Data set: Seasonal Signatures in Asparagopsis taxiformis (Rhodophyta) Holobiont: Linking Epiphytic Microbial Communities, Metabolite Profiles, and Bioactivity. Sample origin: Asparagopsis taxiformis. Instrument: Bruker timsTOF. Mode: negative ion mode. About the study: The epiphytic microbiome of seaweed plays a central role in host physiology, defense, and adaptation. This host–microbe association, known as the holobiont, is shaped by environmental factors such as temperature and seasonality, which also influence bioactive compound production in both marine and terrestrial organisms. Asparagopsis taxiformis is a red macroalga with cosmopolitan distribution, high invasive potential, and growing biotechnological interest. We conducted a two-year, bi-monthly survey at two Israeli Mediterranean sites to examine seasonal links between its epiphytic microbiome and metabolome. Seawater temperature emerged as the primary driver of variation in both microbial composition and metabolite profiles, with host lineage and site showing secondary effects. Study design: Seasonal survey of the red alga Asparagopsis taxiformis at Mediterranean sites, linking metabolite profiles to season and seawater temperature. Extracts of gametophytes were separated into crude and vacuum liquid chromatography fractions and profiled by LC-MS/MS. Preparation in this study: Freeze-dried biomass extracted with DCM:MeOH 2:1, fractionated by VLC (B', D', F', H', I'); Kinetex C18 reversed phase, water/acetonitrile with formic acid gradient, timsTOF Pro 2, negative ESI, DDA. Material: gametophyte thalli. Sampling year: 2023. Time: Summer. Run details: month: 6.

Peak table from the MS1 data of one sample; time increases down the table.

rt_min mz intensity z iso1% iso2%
9.94 521.3279 2.6e3 - - -
9.97 536.2954 2.1e3 - - -
9.97 345.0163 1.7e3 - - -
9.97 642.4766 1.4e3 - - -
10.00 555.3095 1.4e3 - - -
10.03 619.4233 3.1e3 - - -
10.03 899.5516 1.4e3 - - -
10.03 720.3210 1.2e3 - - -
10.06 383.3175 2.7e3 - - -
10.06 845.5075 1.9e3 - - -
10.06 406.2894 1.8e3 - - -
10.06 859.5211 1.7e3 - - -
10.09 536.1575 3.1e3 - - -
10.13 686.5042 3.0e3 - - -
10.13 626.2722 2.8e3 - - -
10.13 481.3031 2.1e3 - - -
10.13 883.5240 1.5e3 - - -
10.13 843.5454 1.5e3 - - -
10.15 445.3690 2.4e3 - - -
10.15 583.8820 1.8e3 - - -
10.15 851.5130 1.2e3 - - -
10.18 651.4490 3.0e3 - - -
10.18 381.3743 2.9e3 - - -
10.18 262.8217 2.8e3 - - -
10.18 564.4043 2.4e3 - - -
10.18 528.4270 2.0e3 - - -
10.22 643.4627 2.0e3 - - -
10.22 859.5602 2.0e3 - - -
10.22 707.4879 1.7e3 - - -
10.22 885.5420 1.5e3 - - -
10.22 574.4336 1.5e3 - - -
10.22 378.2958 1.4e3 - - -
10.22 588.4488 1.1e3 - - -
10.25 773.4404 3.1e3 1 43 -
10.25 771.4420 2.6e3 - - -
10.25 585.5292 1.1e3 - - -
10.28 328.2865 3.0e3 - - -
10.28 430.8372 3.0e3 - - -
10.28 441.2632 2.9e3 - - -
10.28 965.4292 2.4e3 - - -
